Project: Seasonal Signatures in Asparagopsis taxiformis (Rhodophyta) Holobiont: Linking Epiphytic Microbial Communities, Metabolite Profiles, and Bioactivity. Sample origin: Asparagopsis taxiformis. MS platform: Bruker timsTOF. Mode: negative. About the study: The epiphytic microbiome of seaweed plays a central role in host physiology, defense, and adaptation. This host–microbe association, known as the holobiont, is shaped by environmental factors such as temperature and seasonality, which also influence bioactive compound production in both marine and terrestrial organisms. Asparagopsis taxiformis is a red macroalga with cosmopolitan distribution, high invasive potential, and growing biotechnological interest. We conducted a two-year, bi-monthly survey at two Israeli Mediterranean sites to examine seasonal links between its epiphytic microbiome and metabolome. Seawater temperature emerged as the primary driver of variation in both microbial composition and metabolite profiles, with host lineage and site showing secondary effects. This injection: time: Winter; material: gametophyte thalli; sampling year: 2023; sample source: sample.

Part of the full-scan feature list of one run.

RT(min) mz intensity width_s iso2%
5.36 230.8312 4.3e3 45 -
5.36 310.7576 2.1e3 33 -
5.36 562.6332 2.0e3 28 -
5.36 244.8285 1.8e3 7 -
5.36 392.6821 1.4e3 31 -
5.36 560.6359 1.2e3 12 -
5.36 224.8770 1.1e3 12 -
5.38 221.0674 2.8e3 22 -
5.41 638.5992 7.0e3 7 -
5.41 636.6006 6.9e3 7 -
5.41 625.5161 3.4e3 7 -
5.41 623.5183 3.3e3 9 -
5.41 578.5908 2.4e3 10 -
5.41 430.6961 1.9e3 33 -
5.41 576.5925 1.8e3 10 -
5.41 462.7516 1.2e3 11 -
5.43 352.8495 5.2e3 35 -
5.43 418.6777 4.6e3 35 -
5.43 438.7257 4.5e3 6 -
5.43 436.7335 4.2e3 23 -
5.43 634.6029 3.4e3 9 -
5.43 446.6497 2.7e3 15 -
5.43 492.6617 2.6e3 7 -
5.43 440.1823 2.5e3 7 -
5.43 332.8268 2.3e3 9 -
5.43 564.5979 2.2e3 24 -
5.43 428.7050 2.1e3 8 -
5.43 434.6920 2.0e3 33 -
5.43 334.8225 2.0e3 10 -
5.43 490.6639 1.9e3 6 -
5.43 243.8443 1.9e3 13 -
5.43 474.7680 1.7e3 18 -
5.43 434.7358 1.4e3 6 -
5.43 424.7105 1.3e3 7 -
5.45 448.6467 4.1e3 17 -
5.45 450.6434 2.9e3 12 -
5.45 350.8513 2.5e3 97 -
5.45 354.8474 2.5e3 93 -
5.45 580.5894 1.5e3 7 -
5.48 598.6851 5.4e3 10 -
5.48 371.6784 4.9e3 42 -
5.48 484.7124 4.5e3 7 -
5.48 510.6689 3.5e3 14 -
5.48 524.7341 3.0e3 13 -
5.48 438.6835 2.6e3 16 -
5.48 512.6663 2.6e3 17 -
5.48 526.7335 2.4e3 17 -
5.48 402.8052 2.4e3 6 -
5.48 266.8298 2.4e3 12 -
5.48 270.8260 2.3e3 17 -
5.48 584.6877 2.0e3 33 -
5.48 678.6087 1.7e3 8 -
5.48 680.6075 1.5e3 13 -
5.48 602.6607 1.5e3 10 -
5.48 566.5966 1.5e3 8 -
5.51 458.6733 6.5e3 9 -
5.51 526.6665 6.0e3 5 -
5.51 268.8281 4.3e3 11 -
5.51 444.7578 4.1e3 10 -
5.51 596.6870 4.0e3 11 -
5.51 600.6828 3.6e3 13 -
5.51 450.7511 3.4e3 11 -
5.51 532.6577 2.7e3 7 -
5.51 432.6940 2.4e3 41 -
5.51 474.6695 2.3e3 7 -
5.51 390.6837 2.1e3 42 -
5.51 380.8273 1.4e3 11 -
5.54 412.6675 5.4e3 7 -
5.54 462.8224 2.9e3 24 -
5.54 211.0613 2.4e3 12 -
5.54 466.8180 1.4e3 7 -
5.57 309.1713 5.3e3 14 -
5.57 719.4891 3.6e3 11 -
5.57 717.4918 3.5e3 10 -
5.57 464.8203 3.1e3 14 -
5.57 452.7030 2.4e3 17 -
5.57 454.7004 2.3e3 12 -
5.57 347.1252 2.0e3 12 -
5.57 140.9784 1.5e3 21 -
5.57 450.7052 1.4e3 13 -
5.57 310.8385 1.2e3 16 -
5.60 442.6780 6.9e3 8 -
5.60 673.5013 6.8e3 10 -
5.60 439.6786 5.2e3 6 -
5.60 440.6801 4.4e3 10 -
5.60 289.8325 4.2e3 8 -
5.60 291.8303 3.7e3 8 -
5.60 282.8437 3.7e3 32 -
5.60 444.6763 3.7e3 8 -
5.60 441.6769 3.2e3 6 -
5.60 437.6806 2.8e3 6 -
5.60 426.7477 2.4e3 22 -
5.60 667.5081 2.0e3 8 -
5.60 675.4992 1.7e3 6 -
5.60 348.8175 1.4e3 14 -
5.60 117.9286 1.2e3 21 -
5.62 494.6540 6.5e3 8 -
5.62 566.6769 5.3e3 22 -
5.62 284.8416 2.8e3 22 -
5.62 280.8459 2.5e3 31 -
5.62 592.5924 2.5e3 26 -
5.62 562.5993 2.4e3 27 -
5.62 408.8386 2.3e3 25 -
5.62 518.6628 2.2e3 11 -
5.62 444.7750 2.0e3 47 -
5.62 486.7502 1.3e3 10 -
5.65 450.7812 2.0e3 8 -
5.65 564.6787 1.8e3 14 -
5.65 488.7491 1.8e3 16 -
5.65 628.6156 1.3e3 8 -
5.67 512.6839 6.9e3 9 -
5.67 548.6342 5.5e3 9 -
5.67 522.6843 5.2e3 18 -
5.67 292.9045 4.7e3 8 -
5.67 612.7001 4.6e3 11 -
5.67 416.6804 4.4e3 43 -
5.67 514.6806 4.3e3 9 -
5.67 290.9074 4.1e3 6 -
5.67 500.6032 3.2e3 8 -
5.67 610.7017 3.2e3 9 -
5.67 312.8232 3.2e3 128 -
5.67 500.7253 2.9e3 18 -
5.67 509.6838 2.3e3 15 -
5.67 511.6832 1.8e3 16 -
5.67 596.5881 1.7e3 16 -
5.70 452.7394 4.7e3 6 -
5.70 698.4982 3.3e3 10 -
5.70 492.6333 3.1e3 10 -
5.70 440.6446 3.0e3 6 -
5.70 454.7375 3.0e3 11 -
5.70 614.6979 3.0e3 24 -
5.70 418.7157 2.8e3 6 -
5.70 696.5002 2.8e3 8 -
5.70 376.7094 2.6e3 76 -
5.70 700.4957 2.4e3 8 -
5.70 396.6718 2.2e3 6 -
5.70 396.8389 2.2e3 65 -
5.70 420.7139 2.1e3 12 -
5.70 242.8308 1.7e3 15 -
5.70 476.6655 1.7e3 11 -
5.70 594.5887 1.7e3 14 -
5.70 507.6862 1.6e3 11 -
5.70 416.7180 1.6e3 8 -
5.70 414.8492 1.6e3 8 -
5.70 244.8281 1.3e3 30 -
5.70 632.6466 1.3e3 7 -
5.73 250.7538 5.9e3 11 -
5.73 584.6692 5.8e3 8 -
5.73 642.5890 5.8e3 12 -
5.73 252.7520 5.2e3 11 -
5.73 644.5865 5.0e3 10 -
5.73 590.6637 4.4e3 10 -
5.73 448.6377 3.8e3 8 -
5.73 492.6928 3.7e3 9 -
5.73 558.6877 2.9e3 12 -
5.73 560.6601 2.7e3 15 -
5.73 413.8492 2.6e3 8 -
5.73 562.6611 2.5e3 14 -
5.73 378.7299 2.0e3 24 -
5.73 560.6879 1.9e3 16 -
5.73 548.6735 1.8e3 25 -
5.75 456.6578 5.0e3 10 -
5.75 556.6590 4.5e3 17 -
5.75 590.5951 4.4e3 20 -
5.75 558.6570 4.2e3 17 -
5.75 568.6902 4.1e3 12 -
5.75 584.6012 4.1e3 8 -
5.75 594.6307 2.6e3 6 -
5.75 592.6331 2.6e3 6 -
5.75 248.7564 2.4e3 7 -
5.75 404.7449 2.1e3 28 -
5.75 414.6829 2.0e3 44 -
5.75 466.7192 2.0e3 10 -
5.75 464.7214 1.9e3 11 -
5.75 418.8305 1.5e3 19 -
5.78 638.5819 6.9e3 9 -
5.78 678.6288 6.6e3 8 -
5.78 640.5826 5.6e3 7 -
5.78 428.7441 5.5e3 8 -
5.78 430.7424 5.3e3 9 -
5.78 528.6796 5.0e3 15 -
5.78 674.6335 3.7e3 9 -
5.78 530.6762 3.6e3 10 -
5.78 380.7455 3.6e3 9 -
5.78 462.6536 3.4e3 6 -
5.78 680.6274 3.2e3 9 -
5.78 524.6342 2.3e3 8 -
5.78 406.7422 2.0e3 7 -
5.78 378.7473 2.0e3 9 -
5.78 432.7412 1.9e3 11 -
5.78 532.6737 1.5e3 14 -
5.81 397.8187 6.8e3 10 -
5.81 636.5845 5.6e3 9 -
5.81 392.7457 2.9e3 8 -
5.81 660.6005 2.9e3 8 -
5.81 500.7654 2.7e3 6 -
5.81 424.7081 2.6e3 9 -
5.81 552.8340 2.6e3 10 -
5.81 386.7510 2.5e3 7 -
5.81 422.7109 2.5e3 9 -
